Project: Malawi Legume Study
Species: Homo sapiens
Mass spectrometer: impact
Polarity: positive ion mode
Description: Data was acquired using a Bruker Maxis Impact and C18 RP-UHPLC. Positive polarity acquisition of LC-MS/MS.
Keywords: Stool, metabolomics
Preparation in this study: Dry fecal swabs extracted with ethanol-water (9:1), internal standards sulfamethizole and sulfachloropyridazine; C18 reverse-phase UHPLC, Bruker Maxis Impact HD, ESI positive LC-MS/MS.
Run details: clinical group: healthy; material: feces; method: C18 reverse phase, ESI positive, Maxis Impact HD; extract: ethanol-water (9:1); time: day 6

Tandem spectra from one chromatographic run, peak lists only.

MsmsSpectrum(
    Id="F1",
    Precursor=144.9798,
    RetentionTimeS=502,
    mz=np.array([85.030, 116.975, 121.965, 123.965, 135.969, 144.984]),
    intensity=np.array([6, 8, 100, 5, 7, 13])
)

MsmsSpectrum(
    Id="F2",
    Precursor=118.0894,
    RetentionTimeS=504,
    mz=np.array([76.927, 77.930, 78.930, 95.942, 118.086]),
    intensity=np.array([12, 4, 5, 3, 100])
)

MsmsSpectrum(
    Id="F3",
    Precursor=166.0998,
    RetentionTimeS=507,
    mz=np.array([84.042, 124.086, 136.048, 149.088, 166.098]),
    intensity=np.array([13, 48, 5, 8, 100])
)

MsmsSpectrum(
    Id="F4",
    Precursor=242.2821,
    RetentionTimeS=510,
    mz=np.array([85.102, 164.870, 178.958, 181.090, 225.875]),
    intensity=np.array([100, 68, 42, 51, 32])
)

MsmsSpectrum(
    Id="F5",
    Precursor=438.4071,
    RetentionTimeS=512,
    mz=np.array([80.944, 90.966, 137.131, 150.126, 158.925, 162.132, 188.148, 244.213, 252.872, 254.883, 262.269, 265.979, 274.933, 288.349, 315.153, 347.792, 369.173, 395.121, 396.941, 421.346, 436.313, 438.411]),
    intensity=np.array([6, 5, 4, 7, 4, 15, 4, 5, 4, 4, 5, 7, 4, 5, 4, 7, 6, 6, 4, 5, 4, 100])
)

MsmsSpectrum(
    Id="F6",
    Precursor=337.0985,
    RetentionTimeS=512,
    mz=np.array([84.070, 114.135, 125.131, 126.939, 132.988, 145.064, 163.143, 170.152, 184.891, 195.143, 199.061, 242.845, 269.033, 289.219, 308.897, 335.320]),
    intensity=np.array([75, 58, 69, 100, 50, 67, 64, 83, 67, 56, 53, 75, 78, 44, 56, 69])
)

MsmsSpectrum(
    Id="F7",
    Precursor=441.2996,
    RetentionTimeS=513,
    mz=np.array([80.947, 114.027, 125.008, 157.098, 163.131, 176.147, 180.915, 200.131, 202.147, 243.112, 249.111, 279.273, 315.160, 316.170, 350.827, 397.103, 438.406, 438.489, 438.989, 439.203, 439.325, 439.415]),
    intensity=np.array([8, 10, 11, 8, 10, 10, 9, 8, 9, 10, 9, 8, 11, 8, 8, 10, 100, 13, 11, 8, 8, 99])
)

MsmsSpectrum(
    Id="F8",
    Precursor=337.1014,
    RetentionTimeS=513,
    mz=np.array([85.105, 86.103, 95.086, 155.088, 181.104, 208.919, 257.152, 257.894, 272.885, 274.146, 277.174, 279.245, 335.135, 335.190, 335.309, 337.104]),
    intensity=np.array([9, 8, 11, 7, 11, 6, 7, 9, 7, 8, 8, 10, 6, 9, 7, 100])
)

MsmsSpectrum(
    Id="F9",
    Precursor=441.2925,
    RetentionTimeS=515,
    mz=np.array([89.057, 107.967, 150.132, 160.077, 162.118, 176.145, 184.887, 203.905, 256.887, 270.221, 300.820, 304.988, 324.811, 408.354, 422.359, 438.261, 438.335, 438.407, 439.190, 439.281, 439.324, 439.416]),
    intensity=np.array([9, 9, 9, 11, 10, 8, 14, 10, 6, 7, 7, 18, 7, 11, 13, 10, 7, 100, 8, 7, 8, 79])
)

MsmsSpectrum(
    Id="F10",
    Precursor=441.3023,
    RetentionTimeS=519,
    mz=np.array([89.054, 90.974, 118.961, 184.896, 193.158, 201.048, 208.904, 288.965, 301.208, 313.271, 316.155, 322.800, 324.312, 324.788, 346.776, 375.978, 425.344, 438.413, 438.462, 439.181, 439.415, 441.300]),
    intensity=np.array([6, 10, 8, 5, 5, 5, 7, 5, 7, 5, 5, 5, 5, 5, 6, 5, 5, 33, 6, 6, 36, 100])
)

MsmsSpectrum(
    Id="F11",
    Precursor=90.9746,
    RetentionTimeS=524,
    mz=np.array([88.005, 89.001]),
    intensity=np.array([100, 29])
)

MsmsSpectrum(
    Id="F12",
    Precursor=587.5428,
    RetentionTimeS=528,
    mz=np.array([80.944, 90.974, 144.065, 154.972, 157.106, 158.962, 250.865, 256.951, 266.275, 284.808, 285.952, 287.240, 351.310, 352.800, 354.794, 386.859, 391.294, 558.014, 583.081, 585.462, 586.040, 587.548]),
    intensity=np.array([6, 5, 6, 5, 6, 6, 7, 5, 7, 7, 5, 6, 6, 8, 6, 6, 7, 11, 5, 19, 10, 100])
)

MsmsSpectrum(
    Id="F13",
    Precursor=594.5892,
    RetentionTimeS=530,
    mz=np.array([114.115, 150.047, 184.891, 190.872, 190.903, 201.039, 236.239, 237.243, 252.270, 264.268, 265.267, 282.279, 283.273, 343.766, 426.305, 576.569, 577.572, 590.722, 591.080, 591.410, 591.478, 592.397]),
    intensity=np.array([8, 8, 12, 8, 11, 9, 30, 17, 23, 100, 15, 19, 8, 8, 10, 58, 50, 8, 31, 12, 14, 16])
)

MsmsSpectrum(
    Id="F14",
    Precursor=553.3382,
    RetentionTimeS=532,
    mz=np.array([143.088, 191.163, 216.905, 244.172, 245.074, 253.879, 282.821, 283.973, 284.813, 294.234, 298.340, 299.309, 315.144, 369.965, 384.748, 388.896, 497.278, 535.489, 550.633, 550.779, 551.378, 551.631]),
    intensity=np.array([7, 6, 6, 6, 6, 6, 6, 6, 7, 7, 9, 7, 9, 8, 6, 7, 16, 9, 100, 6, 8, 68])
)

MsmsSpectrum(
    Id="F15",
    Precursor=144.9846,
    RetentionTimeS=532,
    mz=np.array([79.061, 121.966, 123.964, 131.961, 144.982]),
    intensity=np.array([3, 100, 10, 16, 24])
)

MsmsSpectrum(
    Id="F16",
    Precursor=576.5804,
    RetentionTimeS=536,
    mz=np.array([109.100, 140.068, 184.887, 236.240, 254.247, 263.239, 264.270, 282.276, 295.235, 303.841, 323.252, 325.293, 347.351, 441.199, 481.340, 482.764, 486.740, 508.403, 545.118, 573.522, 573.631, 574.484]),
    intensity=np.array([41, 66, 47, 100, 51, 39, 92, 55, 42, 42, 59, 43, 38, 47, 39, 46, 42, 37, 39, 68, 54, 84])
)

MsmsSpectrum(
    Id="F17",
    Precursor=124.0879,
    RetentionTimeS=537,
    mz=np.array([83.056, 84.059, 116.969, 124.086]),
    intensity=np.array([5, 2, 1, 100])
)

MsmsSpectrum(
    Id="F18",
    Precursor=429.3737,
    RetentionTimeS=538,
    mz=np.array([85.101, 90.976, 129.068, 137.093, 163.109, 165.093, 166.030, 175.113, 184.891, 190.900, 191.069, 209.923, 216.151, 226.954, 237.135, 261.015, 265.263, 303.228, 345.291, 427.222, 427.312, 429.377]),
    intensity=np.array([7, 30, 9, 7, 14, 27, 5, 5, 6, 7, 4, 6, 4, 43, 5, 6, 8, 4, 4, 4, 9, 100])
)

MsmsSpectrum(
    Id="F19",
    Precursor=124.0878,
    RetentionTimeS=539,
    mz=np.array([84.046, 101.947, 116.947, 124.087]),
    intensity=np.array([2, 1, 1, 100])
)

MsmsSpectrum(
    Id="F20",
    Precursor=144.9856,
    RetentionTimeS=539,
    mz=np.array([121.966, 123.969, 131.963]),
    intensity=np.array([100, 4, 11])
)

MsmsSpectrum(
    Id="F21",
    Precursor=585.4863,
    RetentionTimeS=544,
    mz=np.array([80.939, 150.882, 156.079, 163.106, 167.182, 184.889, 190.901, 263.234, 264.249, 265.252, 266.071, 300.187, 403.884, 448.808, 537.998, 558.013, 564.538, 566.058, 582.362, 583.270, 583.370, 585.482]),
    intensity=np.array([15, 29, 14, 14, 18, 15, 14, 19, 17, 17, 22, 14, 21, 15, 17, 18, 17, 17, 29, 28, 19, 100])
)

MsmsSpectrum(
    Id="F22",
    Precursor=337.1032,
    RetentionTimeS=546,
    mz=np.array([123.113, 138.136, 149.134, 170.153, 184.878, 209.079, 252.882, 267.135, 269.021, 337.107]),
    intensity=np.array([5, 5, 6, 5, 4, 5, 6, 11, 8, 100])
)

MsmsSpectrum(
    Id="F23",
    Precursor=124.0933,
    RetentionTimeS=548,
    mz=np.array([83.059, 84.055]),
    intensity=np.array([100, 43])
)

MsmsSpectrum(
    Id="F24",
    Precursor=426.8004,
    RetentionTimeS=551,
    mz=np.array([85.103, 90.975, 136.115, 145.109, 149.079, 165.090, 176.119, 177.064, 184.889, 190.904, 191.106, 205.122, 226.958, 254.873, 261.183, 261.218, 330.284, 338.334, 385.225, 392.293, 424.324, 425.120]),
    intensity=np.array([9, 100, 9, 7, 9, 12, 8, 8, 16, 9, 14, 9, 14, 7, 7, 8, 8, 8, 7, 8, 13, 7])
)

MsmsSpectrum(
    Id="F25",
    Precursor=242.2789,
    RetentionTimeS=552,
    mz=np.array([84.089, 85.099, 184.891]),
    intensity=np.array([27, 37, 100])
)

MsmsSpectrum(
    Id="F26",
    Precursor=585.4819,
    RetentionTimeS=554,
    mz=np.array([80.948, 82.941, 90.975, 159.098, 184.885, 216.924, 249.867, 252.268, 258.875, 264.271, 283.278, 284.811, 303.228, 306.247, 311.287, 431.355, 446.800, 554.280, 582.367, 583.365, 583.402, 585.486]),
    intensity=np.array([13, 5, 6, 4, 4, 5, 7, 4, 4, 7, 5, 6, 4, 4, 4, 6, 5, 4, 15, 4, 4, 100])
)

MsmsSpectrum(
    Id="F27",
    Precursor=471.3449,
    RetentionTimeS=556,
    mz=np.array([104.993, 119.009, 128.954, 137.122, 161.016, 200.799, 200.948, 213.016, 216.924, 252.971, 269.229, 284.800, 305.005, 354.850, 389.142, 397.315, 409.764, 431.217, 451.719, 451.832, 469.466, 471.340]),
    intensity=np.array([21, 31, 5, 8, 5, 9, 20, 7, 5, 6, 6, 5, 5, 5, 5, 5, 8, 5, 6, 6, 8, 100])
)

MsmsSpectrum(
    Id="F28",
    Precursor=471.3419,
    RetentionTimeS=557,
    mz=np.array([104.990, 119.006, 121.100, 162.116, 163.915, 196.982, 200.959, 201.935, 216.924, 233.006, 268.774, 268.941, 285.068, 308.909, 318.785, 330.999, 332.964, 333.233, 337.108, 457.382, 469.341, 471.340]),
    intensity=np.array([14, 3, 3, 3, 4, 4, 5, 3, 3, 3, 3, 3, 3, 3, 3, 3, 3, 3, 3, 3, 4, 100])
)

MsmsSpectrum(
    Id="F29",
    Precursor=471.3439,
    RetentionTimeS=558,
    mz=np.array([82.951, 90.981, 104.992, 133.020, 159.967, 162.906, 163.135, 200.944, 207.021, 216.920, 233.040, 299.149, 302.975, 332.824, 334.074, 336.985, 411.317, 443.152, 468.441, 468.466, 469.389, 471.340]),
    intensity=np.array([2, 2, 27, 3, 3, 2, 3, 2, 2, 2, 4, 3, 2, 3, 3, 2, 5, 3, 3, 3, 2, 100])
)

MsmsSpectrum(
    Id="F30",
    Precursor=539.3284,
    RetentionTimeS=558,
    mz=np.array([83.088, 104.992, 140.054, 190.904, 237.228, 247.250, 252.275, 270.275, 272.861, 282.280, 286.812, 297.181, 299.797, 306.914, 311.296, 312.293, 411.324, 471.343, 472.352, 473.363, 524.505, 537.545]),
    intensity=np.array([5, 9, 7, 7, 6, 9, 7, 10, 5, 6, 9, 5, 8, 6, 12, 6, 8, 100, 41, 8, 19, 6])
)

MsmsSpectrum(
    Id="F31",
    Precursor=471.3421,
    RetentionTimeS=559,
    mz=np.array([104.992, 156.947, 162.910, 172.110, 185.884, 186.899, 199.123, 200.953, 276.958, 284.814, 286.761, 306.898, 321.348, 335.069, 406.750, 411.330, 413.195, 452.203, 455.136, 469.008, 469.441, 471.340]),
    intensity=np.array([36, 2, 2, 3, 3, 2, 4, 4, 2, 6, 3, 3, 4, 2, 2, 2, 2, 4, 2, 2, 2, 100])
)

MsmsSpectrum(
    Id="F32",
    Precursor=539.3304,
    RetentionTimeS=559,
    mz=np.array([104.993, 172.008, 200.947, 226.950, 250.248, 262.252, 263.253, 282.284, 284.817, 285.815, 299.302, 311.290, 312.290, 336.934, 369.722, 371.164, 471.341, 471.420, 472.345, 537.251, 537.441, 539.329]),
    intensity=np.array([27, 10, 10, 11, 10, 17, 11, 19, 14, 11, 10, 59, 11, 15, 10, 17, 100, 11, 51, 13, 14, 45])
)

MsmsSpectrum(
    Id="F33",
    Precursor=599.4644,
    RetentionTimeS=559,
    mz=np.array([83.051, 87.044, 90.975, 106.966, 158.967, 226.952, 228.917, 238.155, 243.061, 260.956, 294.948, 317.212, 362.928, 429.334, 430.920, 433.887, 471.340, 472.349, 531.410, 534.483, 596.611, 599.469]),
    intensity=np.array([8, 12, 11, 8, 14, 37, 9, 7, 7, 7, 6, 9, 17, 6, 11, 8, 31, 12, 6, 7, 9, 100])
)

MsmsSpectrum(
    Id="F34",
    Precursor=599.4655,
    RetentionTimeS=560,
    mz=np.array([87.039, 90.977, 158.962, 161.138, 184.106, 213.163, 226.960, 285.817, 294.934, 317.206, 324.320, 334.874, 360.262, 362.933, 397.093, 429.329, 431.930, 579.521, 585.477, 596.292, 596.529, 599.460]),
    intensity=np.array([9, 16, 10, 8, 7, 8, 19, 8, 10, 18, 8, 8, 8, 11, 10, 11, 8, 7, 7, 8, 10, 100])
)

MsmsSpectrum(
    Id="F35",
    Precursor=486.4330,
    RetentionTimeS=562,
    mz=np.array([90.978, 107.965, 109.099, 158.966, 161.022, 197.061, 226.951, 249.964, 253.961, 302.820, 316.902, 318.853, 352.801, 369.355, 424.392, 426.421, 442.342, 442.398, 443.408, 469.417, 471.455, 486.433]),
    intensity=np.array([13, 7, 8, 6, 8, 9, 11, 6, 8, 6, 7, 7, 11, 7, 15, 6, 6, 17, 9, 6, 9, 100])
)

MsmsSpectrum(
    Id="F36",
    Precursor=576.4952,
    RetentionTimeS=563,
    mz=np.array([95.085, 98.061, 133.086, 140.068, 189.134, 198.960, 261.227, 267.286, 291.277, 305.177, 334.251, 344.006, 347.803, 371.678, 493.383, 497.019, 558.502, 573.150, 573.359, 573.447, 574.364, 576.501]),
    intensity=np.array([8, 4, 4, 3, 4, 6, 4, 7, 4, 4, 4, 7, 4, 4, 4, 5, 4, 4, 6, 6, 6, 100])
)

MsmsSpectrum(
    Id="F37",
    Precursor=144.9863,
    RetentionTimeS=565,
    mz=np.array([121.966, 123.963, 131.961]),
    intensity=np.array([100, 6, 12])
)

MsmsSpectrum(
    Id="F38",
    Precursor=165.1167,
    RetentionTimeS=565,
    mz=np.array([84.054, 119.958, 119.975, 123.090, 124.086, 125.081, 148.073, 163.090]),
    intensity=np.array([5, 7, 13, 8, 100, 7, 9, 6])
)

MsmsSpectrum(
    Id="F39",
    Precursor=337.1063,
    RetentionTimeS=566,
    mz=np.array([90.976, 132.988, 139.152, 233.081, 243.023, 268.967, 270.950, 277.137, 322.184, 325.210, 335.224, 335.308, 337.106]),
    intensity=np.array([2, 2, 3, 3, 3, 3, 5, 3, 2, 5, 5, 3, 100])
)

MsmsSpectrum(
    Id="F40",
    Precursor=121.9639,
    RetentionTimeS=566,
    mz=np.array([121.966, 122.071, 122.098]),
    intensity=np.array([100, 18, 16])
)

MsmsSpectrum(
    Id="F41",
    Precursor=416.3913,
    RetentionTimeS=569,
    mz=np.array([102.852, 123.114, 128.108, 133.104, 147.113, 151.144, 155.074, 159.115, 161.136, 173.134, 176.148, 187.148, 193.121, 208.171, 213.122, 215.174, 289.146, 353.219, 384.369, 386.336, 416.388]),
    intensity=np.array([6, 5, 6, 4, 5, 5, 4, 5, 10, 6, 7, 5, 6, 5, 5, 5, 6, 5, 5, 5, 100])
)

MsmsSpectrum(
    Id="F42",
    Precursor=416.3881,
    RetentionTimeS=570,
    mz=np.array([82.939, 117.957, 119.083, 121.097, 137.128, 161.130, 194.203, 217.199, 248.205, 271.245, 274.225, 333.159, 346.235, 383.358, 414.208, 414.296, 414.349, 416.390]),
    intensity=np.array([5, 5, 7, 6, 5, 10, 6, 5, 5, 5, 10, 7, 4, 4, 5, 5, 18, 100])
)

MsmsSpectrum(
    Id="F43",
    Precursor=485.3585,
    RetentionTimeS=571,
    mz=np.array([95.082, 104.994, 119.008, 139.117, 140.070, 184.893, 214.019, 316.846, 319.033, 329.832, 346.877, 352.796, 372.957, 389.983, 409.478, 411.322, 412.322, 430.383, 447.000, 483.327, 483.371, 485.358]),
    intensity=np.array([1, 2, 20, 1, 1, 2, 2, 2, 1, 2, 2, 1, 2, 2, 2, 2, 3, 2, 1, 2, 1, 100])
)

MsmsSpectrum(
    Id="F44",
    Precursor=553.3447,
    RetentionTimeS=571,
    mz=np.array([119.002, 140.071, 179.108, 268.261, 284.922, 296.335, 298.349, 304.975, 324.234, 331.281, 349.186, 419.766, 485.357, 486.361, 486.965, 487.350, 488.257, 536.471, 550.576, 550.628, 551.638, 553.346]),
    intensity=np.array([5, 4, 5, 5, 4, 6, 26, 4, 5, 5, 4, 5, 51, 21, 4, 5, 4, 5, 5, 100, 55, 11])
)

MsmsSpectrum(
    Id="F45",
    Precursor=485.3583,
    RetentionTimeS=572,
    mz=np.array([80.947, 83.013, 90.974, 104.990, 119.004, 137.014, 140.107, 207.062, 283.810, 284.785, 316.791, 316.858, 317.184, 334.853, 351.990, 353.807, 412.090, 417.075, 417.967, 429.335, 483.175, 485.358]),
    intensity=np.array([6, 3, 3, 6, 9, 2, 3, 3, 2, 3, 2, 2, 3, 3, 3, 3, 3, 2, 2, 3, 3, 100])
)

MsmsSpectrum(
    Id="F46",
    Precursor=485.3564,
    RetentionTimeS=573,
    mz=np.array([80.947, 104.995, 105.999, 119.007, 123.042, 157.996, 186.995, 195.053, 215.081, 316.845, 353.159, 398.972, 414.982, 443.259, 446.985, 449.516, 485.359]),
    intensity=np.array([10, 7, 15, 41, 5, 5, 9, 5, 7, 7, 6, 6, 6, 5, 6, 8, 100])
)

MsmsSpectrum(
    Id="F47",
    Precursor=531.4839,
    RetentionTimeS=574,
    mz=np.array([90.976, 132.980, 158.963, 163.036, 176.107, 189.017, 191.889, 226.951, 255.235, 257.137, 276.229, 284.820, 292.268, 302.825, 348.880, 364.979, 396.134, 457.190, 515.540, 517.456, 529.454, 531.485]),
    intensity=np.array([22, 6, 9, 7, 7, 9, 7, 49, 6, 6, 6, 7, 9, 8, 8, 8, 6, 11, 7, 7, 9, 100])
)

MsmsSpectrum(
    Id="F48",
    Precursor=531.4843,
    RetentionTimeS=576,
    mz=np.array([90.976, 109.099, 121.101, 148.980, 158.964, 184.888, 189.165, 193.010, 200.954, 218.959, 226.951, 258.914, 260.924, 263.005, 294.943, 294.980, 328.888, 350.130, 364.903, 470.358, 472.535, 531.484]),
    intensity=np.array([13, 2, 3, 2, 13, 3, 2, 2, 3, 2, 49, 2, 2, 3, 2, 2, 2, 3, 2, 2, 3, 100])
)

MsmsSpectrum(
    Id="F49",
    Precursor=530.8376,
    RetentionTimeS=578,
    mz=np.array([90.978, 97.107, 158.964, 162.996, 193.958, 200.957, 216.939, 226.915, 226.953, 227.955, 235.218, 294.869, 343.062, 345.296, 362.869, 395.958, 414.944, 483.997, 491.024, 505.823, 527.438, 528.451]),
    intensity=np.array([7, 8, 37, 7, 5, 7, 6, 8, 100, 5, 7, 7, 7, 5, 6, 7, 7, 6, 6, 6, 5, 8])
)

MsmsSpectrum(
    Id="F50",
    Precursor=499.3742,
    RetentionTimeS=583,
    mz=np.array([133.025, 134.023, 147.035, 158.964, 191.066, 218.155, 226.950, 229.999, 233.159, 244.235, 253.871, 345.238, 366.838, 388.005, 411.318, 415.199, 429.335, 499.370]),
    intensity=np.array([39, 4, 6, 19, 6, 6, 10, 6, 6, 9, 6, 5, 5, 11, 8, 6, 10, 100])
)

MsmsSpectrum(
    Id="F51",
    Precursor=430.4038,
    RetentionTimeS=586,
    mz=np.array([90.974, 95.083, 106.969, 135.114, 148.119, 155.054, 158.970, 161.132, 205.096, 215.178, 226.953, 228.955, 264.226, 302.280, 341.321, 360.167, 392.975, 397.390, 398.861, 428.301, 428.367, 430.403]),
    intensity=np.array([19, 3, 4, 8, 3, 4, 7, 3, 3, 3, 39, 3, 3, 3, 4, 4, 4, 3, 3, 7, 3, 100])
)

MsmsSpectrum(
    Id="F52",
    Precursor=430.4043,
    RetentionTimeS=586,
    mz=np.array([85.102, 90.977, 121.101, 132.005, 147.118, 158.963, 161.134, 165.095, 169.963, 200.968, 226.873, 226.953, 227.953, 275.190, 294.929, 304.875, 362.918, 362.987, 397.384, 427.415, 428.310, 430.406]),
    intensity=np.array([5, 48, 4, 4, 12, 9, 6, 4, 4, 4, 6, 100, 4, 10, 4, 5, 4, 6, 8, 5, 8, 82])
)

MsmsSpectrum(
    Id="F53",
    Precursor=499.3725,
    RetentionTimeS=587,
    mz=np.array([90.970, 119.007, 120.015, 158.963, 179.107, 182.914, 203.107, 209.080, 217.043, 226.952, 227.148, 228.954, 229.005, 230.247, 252.875, 294.937, 362.925, 414.974, 430.335, 430.929, 496.388, 499.373]),
    intensity=np.array([7, 7, 17, 29, 5, 5, 6, 7, 7, 31, 5, 6, 6, 8, 16, 11, 12, 7, 6, 6, 6, 100])
)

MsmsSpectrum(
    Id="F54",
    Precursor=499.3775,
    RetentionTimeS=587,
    mz=np.array([90.976, 101.068, 104.991, 145.077, 158.971, 171.102, 182.891, 184.891, 216.946, 226.950, 227.947, 294.141, 294.934, 295.892, 320.862, 361.014, 416.193, 440.378, 453.219, 456.960, 497.295, 499.371]),
    intensity=np.array([34, 7, 29, 8, 11, 9, 7, 8, 7, 45, 8, 8, 11, 7, 11, 9, 7, 9, 7, 7, 11, 100])
)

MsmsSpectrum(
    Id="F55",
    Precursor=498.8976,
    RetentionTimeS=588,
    mz=np.array([90.977, 104.994, 119.004, 133.025, 158.964, 184.890, 218.920, 226.953, 288.875, 295.106, 304.977, 318.208, 320.026, 328.888, 362.924, 374.340, 407.302, 430.921, 430.992, 439.367, 457.340, 496.336]),
    intensity=np.array([42, 39, 6, 9, 23, 17, 6, 100, 7, 8, 7, 11, 9, 8, 42, 6, 11, 6, 6, 17, 8, 13])
)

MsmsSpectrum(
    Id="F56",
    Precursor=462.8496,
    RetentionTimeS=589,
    mz=np.array([90.977, 115.960, 121.099, 156.986, 158.966, 159.967, 165.092, 170.032, 200.141, 223.943, 224.060, 226.916, 226.952, 227.957, 267.147, 270.221, 284.238, 294.995, 339.292, 419.006, 444.935, 461.330]),
    intensity=np.array([67, 5, 5, 5, 59, 12, 6, 8, 5, 5, 6, 6, 100, 11, 5, 6, 5, 6, 5, 9, 7, 7])
)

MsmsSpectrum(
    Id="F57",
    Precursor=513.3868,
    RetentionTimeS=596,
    mz=np.array([80.944, 90.977, 147.042, 148.041, 150.937, 158.967, 165.050, 201.256, 226.951, 232.037, 252.887, 256.258, 273.075, 306.889, 308.954, 320.860, 379.029, 425.790, 447.911, 470.902, 510.760, 513.388]),
    intensity=np.array([6, 27, 24, 10, 12, 8, 7, 9, 8, 8, 8, 9, 7, 8, 10, 8, 12, 11, 8, 8, 7, 100])
)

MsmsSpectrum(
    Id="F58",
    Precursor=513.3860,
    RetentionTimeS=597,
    mz=np.array([80.949, 90.981, 125.131, 147.039, 152.107, 206.076, 226.953, 238.960, 243.945, 268.216, 278.944, 283.262, 306.896, 312.984, 383.184, 411.319, 445.001, 445.227, 452.421, 470.433, 510.997, 513.385]),
    intensity=np.array([5, 11, 6, 15, 6, 6, 16, 5, 17, 5, 7, 7, 9, 5, 7, 7, 5, 5, 6, 9, 6, 100])
)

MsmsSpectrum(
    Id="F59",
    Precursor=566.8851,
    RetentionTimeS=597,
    mz=np.array([81.064, 106.958, 121.098, 142.936, 158.963, 159.945, 200.950, 225.059, 226.953, 227.954, 266.287, 282.280, 294.936, 295.891, 300.287, 312.237, 362.926, 370.824, 430.909, 431.864, 431.915, 545.059]),
    intensity=np.array([10, 9, 8, 8, 33, 9, 9, 9, 100, 8, 9, 10, 14, 9, 10, 10, 24, 11, 36, 8, 19, 8])
)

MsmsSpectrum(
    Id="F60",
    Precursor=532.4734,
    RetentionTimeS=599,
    mz=np.array([80.947, 90.976, 158.965, 195.085, 197.981, 226.953, 227.962, 253.146, 262.034, 282.333, 294.941, 362.933, 365.024, 393.178, 397.023, 444.414, 476.206, 501.441, 530.276, 530.323, 530.437, 532.468]),
    intensity=np.array([4, 18, 20, 4, 4, 100, 10, 6, 4, 6, 5, 7, 6, 4, 4, 4, 6, 4, 5, 6, 6, 24])
)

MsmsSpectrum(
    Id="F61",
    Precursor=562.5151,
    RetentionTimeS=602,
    mz=np.array([90.975, 158.964, 175.158, 226.953, 263.232, 265.225, 267.081, 284.304, 371.207, 373.881, 429.334, 430.905, 433.129, 503.432, 548.558, 559.368, 559.477, 559.935, 560.377, 560.471, 560.533, 562.520]),
    intensity=np.array([8, 14, 6, 14, 8, 4, 4, 5, 6, 5, 6, 9, 5, 4, 4, 8, 19, 5, 5, 26, 5, 100])
)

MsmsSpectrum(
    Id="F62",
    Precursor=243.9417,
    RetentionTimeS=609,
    mz=np.array([90.974, 107.967, 124.086, 145.984, 175.033, 175.955, 240.893, 242.217, 242.286]),
    intensity=np.array([6, 7, 10, 5, 8, 9, 5, 5, 100])
)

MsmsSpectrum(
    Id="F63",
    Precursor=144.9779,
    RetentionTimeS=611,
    mz=np.array([121.966, 123.963, 131.961, 144.981]),
    intensity=np.array([100, 5, 10, 29])
)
